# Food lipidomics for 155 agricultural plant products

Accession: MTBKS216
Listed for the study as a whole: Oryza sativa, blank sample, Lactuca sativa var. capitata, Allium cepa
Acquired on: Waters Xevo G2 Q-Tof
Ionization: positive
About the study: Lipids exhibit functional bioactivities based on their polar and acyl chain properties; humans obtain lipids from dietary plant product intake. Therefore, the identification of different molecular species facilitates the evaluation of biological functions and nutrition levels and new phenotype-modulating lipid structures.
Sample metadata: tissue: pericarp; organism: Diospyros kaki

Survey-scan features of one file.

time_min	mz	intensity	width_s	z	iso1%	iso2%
0.04	182.985	6.3e2	1	-	-	-
0.07	199.176	3.4e2	2	-	-	-
0.08	144.985	7.3e2	3	-	-	-
0.09	169.134	3.9e2	4	-	-	-
0.10	149.935	4.8e2	2	-	-	-
0.11	171.147	8.9e2	4	-	-	-
0.11	170.130	5.3e2	4	-	-	-
0.12	149.938	4.5e2	3	-	-	-
0.13	197.000	6.1e2	6	-	-	-
0.13	182.982	3.5e2	2	-	-	-
0.13	127.077	3.4e2	2	-	-	-
0.14	146.984	8.8e2	1	-	-	-
0.17	144.984	6.4e2	3	-	-	-
0.17	170.130	5.4e2	4	-	-	-
0.17	190.954	4.4e2	2	-	-	-
0.18	170.127	5.0e2	2	-	-	-
0.20	171.150	5.6e2	2	-	-	-
0.20	190.959	1.1e3	2	-	-	-
0.20	197.003	8.3e2	4	-	-	-
0.20	188.953	5.5e2	2	-	-	-
0.21	188.959	7.4e2	4	-	-	-
0.24	579.149	6.0e2	7	-	-	-
0.24	149.027	3.3e2	7	-	-	-
0.26	563.204	1.0e3	5	-	-	-
0.26	249.097	9.3e2	7	-	-	-
0.26	331.152	5.9e2	6	-	-	-
0.26	355.099	5.8e2	5	-	-	-
0.26	247.081	5.8e2	7	-	-	-
0.26	118.088	4.9e2	7	-	-	-
0.26	115.039	4.2e2	6	-	-	-
0.28	472.090	7.7e2	5	-	-	-
0.28	383.103	6.9e2	5	-	-	-
0.28	325.102	5.9e2	7	-	-	-
0.28	193.052	3.9e2	5	-	-	-
0.28	359.147	3.2e2	7	-	-	-
0.29	386.160	6.9e2	6	-	-	-
0.29	129.054	6.8e2	5	-	-	-
0.29	231.087	5.2e2	5	-	-	-
0.29	435.202	4.0e2	5	-	-	-
0.29	157.049	3.4e2	5	-	-	-
0.31	207.054	4.0e2	4	-	-	-
0.33	207.161	4.3e2	7	-	-	-
0.34	197.000	3.9e2	1	-	-	-
0.34	269.141	3.2e2	3	-	-	-
0.35	163.133	5.9e2	5	-	-	-
0.35	386.155	3.6e2	1	-	-	-
0.35	251.175	3.2e2	2	-	-	-
0.37	182.987	3.9e2	5	-	-	-
0.37	197.004	4.7e2	2	-	-	-
0.38	144.985	5.4e2	2	-	-	-
0.38	226.180	3.2e2	3	-	-	-
0.39	163.128	5.6e2	2	-	-	-
0.39	227.191	4.2e2	2	-	-	-
0.40	190.960	6.9e2	4	-	-	-
0.40	181.124	3.2e2	2	-	-	-
0.41	197.006	5.5e2	2	-	-	-
0.42	149.934	9.6e2	2	-	-	-
0.43	197.001	6.8e2	4	-	-	-
0.44	197.151	3.7e2	2	-	-	-
0.44	182.989	5.1e2	3	-	-	-
0.45	170.129	4.9e2	5	-	-	-
0.45	144.984	4.5e2	3	-	-	-
0.45	255.166	3.7e2	2	-	-	-
0.45	485.327	3.3e2	3	-	-	-
0.46	144.987	4.1e2	4	-	-	-
0.46	171.151	7.4e2	6	-	-	-
0.47	188.960	5.8e2	4	-	-	-
0.47	149.932	7.8e2	4	-	-	-
0.48	171.155	4.8e2	3	-	-	-
0.48	144.980	4.6e2	2	-	-	-
0.49	255.163	6.7e2	3	-	-	-
0.49	485.335	3.6e2	2	-	-	-
0.49	467.311	3.3e2	2	-	-	-
0.50	170.129	6.3e2	2	-	-	-
0.51	144.984	6.7e2	3	-	-	-
0.51	190.960	5.6e2	5	-	-	-
0.52	188.959	8.1e2	4	-	-	-
0.52	169.136	6.0e2	2	-	-	-
0.54	149.935	5.7e2	3	-	-	-
0.54	146.979	3.6e2	3	-	-	-
0.54	485.324	3.7e2	3	-	-	-
0.54	503.341	3.4e2	3	-	-	-
0.54	249.208	1.0e3	2	-	-	-
0.56	467.318	7.1e2	7	-	-	-
0.57	487.342	1.0e3	5	-	-	-
0.57	255.153	4.2e2	2	-	-	-
0.57	171.150	7.0e2	6	-	-	-
0.57	343.040	5.6e2	3	-	-	-
0.58	506.359	5.1e2	2	-	-	-
0.58	173.157	3.2e2	5	-	-	-
0.58	488.344	4.2e2	2	-	-	-
0.58	536.392	3.3e2	3	-	-	-
0.59	155.975	3.9e2	2	-	-	-
0.60	250.209	3.6e2	1	-	-	-
0.60	506.350	5.3e2	4	-	-	-
0.60	488.353	5.0e2	4	-	-	-
0.61	158.156	3.3e2	3	-	-	-
0.62	225.185	5.7e2	2	-	-	-
0.62	269.200	3.9e2	3	-	-	-
0.63	149.936	5.1e2	2	-	-	-
0.63	225.203	4.8e2	2	-	-	-
0.63	522.383	6.9e2	2	-	-	-
0.64	149.933	8.0e2	8	-	-	-
0.64	506.362	6.5e2	3	-	-	-
0.64	225.199	5.8e2	7	-	-	-
0.64	527.341	3.9e2	6	-	-	-
0.64	268.197	3.3e2	3	-	-	-
0.65	267.184	3.2e2	3	-	-	-
0.66	469.310	5.8e2	3	-	-	-
0.66	219.178	3.5e2	2	-	-	-
0.67	197.001	5.7e2	4	-	-	-
0.67	506.351	3.3e2	3	-	-	-
0.68	182.991	4.1e2	2	-	-	-
0.70	267.180	3.2e2	2	-	-	-
0.70	190.959	9.0e2	4	-	-	-
0.71	536.402	4.1e2	3	-	-	-
0.71	470.344	5.1e2	2	-	-	-
0.71	149.026	3.4e2	4	-	-	-
0.72	144.984	3.6e2	7	-	-	-
0.72	469.323	8.9e2	2	-	-	-
0.72	183.144	3.7e2	1	-	-	-
0.73	149.932	6.8e2	4	-	-	-
0.73	506.355	3.6e2	2	-	-	-
0.73	171.150	8.4e2	5	-	-	-
0.74	170.129	5.6e2	7	-	-	-
0.74	269.203	5.4e2	4	-	-	-
0.75	288.293	7.7e2	3	-	-	-
0.75	469.331	7.0e2	1	-	-	-
0.76	155.977	4.2e2	1	-	-	-
0.76	452.324	3.3e2	2	-	-	-
0.76	453.338	3.4e2	2	-	-	-
0.77	182.985	4.2e2	2	-	-	-
0.77	144.981	3.7e2	3	-	-	-
0.78	451.322	7.6e2	3	-	-	-
0.79	269.193	5.8e2	2	-	-	-
0.81	268.192	7.5e2	4	-	-	-
0.81	111.095	4.3e2	1	-	-	-
0.82	469.333	8.1e2	4	-	-	-
0.82	268.187	5.8e2	2	-	-	-
0.82	197.003	9.6e2	1	-	-	-
0.82	288.293	7.7e2	3	-	-	-
0.82	155.974	4.9e2	1	-	-	-
0.83	147.935	6.8e2	2	-	-	-
0.83	455.352	4.0e2	4	-	-	-
0.84	149.023	3.3e2	3	-	-	-
0.84	451.323	6.6e2	3	-	-	-
0.85	230.246	4.1e2	1	-	-	-
0.85	288.290	7.0e2	4	-	-	-
0.85	268.191	5.2e2	2	-	-	-
0.86	455.340	3.5e2	2	-	-	-
0.86	129.100	4.0e2	2	-	-	-
0.88	451.319	6.1e2	2	-	-	-
0.88	170.126	3.7e2	3	-	-	-
0.88	487.336	4.1e2	3	-	-	-
0.90	506.374	7.6e2	2	-	-	-
0.90	493.324	6.4e2	3	-	-	-
0.90	453.324	4.6e2	2	-	-	-
0.91	230.249	4.7e2	3	-	-	-
0.91	489.359	6.6e2	1	1	22	-
0.91	502.390	3.6e2	1	-	-	-
0.94	149.933	7.0e2	14	-	-	-
0.95	169.129	4.3e2	2	-	-	-
0.95	149.023	3.2e2	2	-	-	-
0.96	511.337	3.9e2	2	-	-	-
0.97	207.156	6.4e2	1	-	-	-
0.97	190.952	5.4e2	1	-	-	-
0.97	388.104	7.0e2	7	-	-	-
0.97	436.332	8.2e2	2	-	-	-
0.97	197.004	4.4e2	3	-	-	-
0.98	425.338	7.2e2	1	-	-	-
0.98	511.331	4.6e2	2	-	-	-
0.98	511.359	4.1e2	2	-	-	-
0.98	487.327	3.6e2	2	-	-	-
0.99	188.956	6.5e2	4	-	-	-
0.99	979.692	5.5e2	2	-	-	-
0.99	407.334	8.1e2	2	-	-	-
0.99	149.935	4.9e2	4	-	-	-
0.99	409.345	4.3e2	3	-	-	-
0.99	222.124	3.7e2	4	-	-	-
0.99	207.167	3.4e2	3	-	-	-
1.00	294.207	1.1e3	7	-	-	-
1.00	203.105	4.0e2	2	-	-	-
1.00	171.132	3.8e2	3	-	-	-
1.00	425.344	3.7e2	5	-	-	-
1.00	277.183	7.2e2	2	-	-	-
1.00	506.385	4.3e2	5	-	-	-
1.00	182.988	3.2e2	2	-	-	-
1.01	203.109	6.1e2	5	-	-	-
1.01	511.345	3.9e2	4	-	-	-
1.01	155.977	3.3e2	5	-	-	-
1.01	207.177	3.3e2	2	-	-	-
1.01	197.000	5.0e2	4	-	-	-
1.01	149.024	3.5e2	3	-	-	-
1.02	409.330	4.8e2	2	-	-	-
1.02	395.297	3.3e2	4	-	-	-
1.03	408.331	4.0e2	8	-	-	-
1.03	436.327	1.0e3	7	-	-	-
1.03	521.395	3.8e2	2	-	-	-
1.05	277.180	8.1e2	4	-	-	-
1.05	425.337	5.3e2	3	-	-	-
